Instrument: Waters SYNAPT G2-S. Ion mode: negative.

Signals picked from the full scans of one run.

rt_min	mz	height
1.57	613.357	1.4e2
1.62	180.920	2.0e2
1.62	963.569	1.9e2
1.62	254.046	1.6e2
1.62	202.036	1.5e2
1.62	197.029	1.5e2
1.62	147.974	1.3e2
1.62	285.168	1.2e2
1.67	239.068	2.2e2
1.67	181.025	2.0e2
1.67	134.058	1.6e2
1.67	323.216	1.4e2
1.67	193.107	1.4e2
1.72	349.233	2.4e2
1.72	497.314	2.0e2
1.72	316.735	1.8e2
1.72	440.172	1.8e2
1.72	792.434	1.7e2
1.72	146.995	1.4e2
1.77	384.155	2.8e2
1.77	967.584	2.5e2
1.77	100.938	2.5e2
1.77	206.015	1.9e2
1.77	267.124	1.6e2
1.77	196.068	1.6e2
1.77	113.937	1.6e2
1.82	327.122	3.2e2
1.82	313.161	2.6e2
1.82	295.174	2.1e2
1.82	214.057	1.8e2
1.82	461.145	1.7e2
1.82	742.448	1.5e2
1.82	199.104	1.3e2
1.87	129.946	2.0e2
1.87	361.157	1.9e2
1.87	101.992	1.8e2
1.87	378.144	1.5e2
1.87	283.155	1.3e2
1.92	469.265	2.1e2
1.92	154.024	1.9e2
1.92	215.097	1.8e2
1.92	193.094	1.7e2
1.92	224.061	1.6e2
1.92	409.180	1.6e2
1.92	199.032	1.5e2
1.92	253.047	1.4e2
2.00	176.968	2.3e2
2.00	281.139	1.7e2
2.00	433.317	1.5e2
2.00	367.204	1.5e2
2.00	299.147	1.4e2
2.05	1064.567	3.5e2
2.05	354.141	3.0e2
2.05	235.929	2.2e2
2.05	168.039	2.1e2
2.05	179.889	2.0e2
2.05	571.317	1.8e2
2.05	249.981	1.8e2
2.05	339.118	1.4e2
2.10	473.289	3.2e2
2.10	514.299	2.6e2
2.10	129.028	1.4e2
2.10	281.103	1.3e2
2.15	183.021	2.9e2
2.15	737.435	2.8e2
2.15	806.352	2.2e2
2.15	380.154	2.2e2
2.15	267.144	2.1e2
2.15	157.941	2.0e2
2.15	349.236	1.8e2
2.15	383.134	1.8e2
2.15	237.119	1.6e2
2.15	269.141	1.5e2
2.15	146.948	1.2e2
2.20	441.284	2.3e2
2.20	1031.493	2.1e2
2.25	354.198	2.2e2
2.25	181.059	2.2e2
2.25	738.431	2.1e2
2.25	423.145	2.1e2
2.25	350.120	2.1e2
2.25	235.069	2.0e2
2.30	245.087	1.9e2
2.35	313.173	3.0e2
2.35	208.031	1.8e2
2.35	397.147	1.7e2
2.40	424.162	3.0e2
2.40	241.051	2.9e2
2.40	152.045	2.3e2
2.40	440.172	1.9e2
2.40	290.140	1.7e2
2.40	379.205	1.4e2
2.48	327.253	3.2e2
2.48	299.184	2.7e2
2.48	295.153	2.1e2
2.48	206.016	1.9e2
2.48	194.913	1.8e2
2.48	200.971	1.5e2
2.53	237.082	3.5e2
2.53	429.138	3.5e2
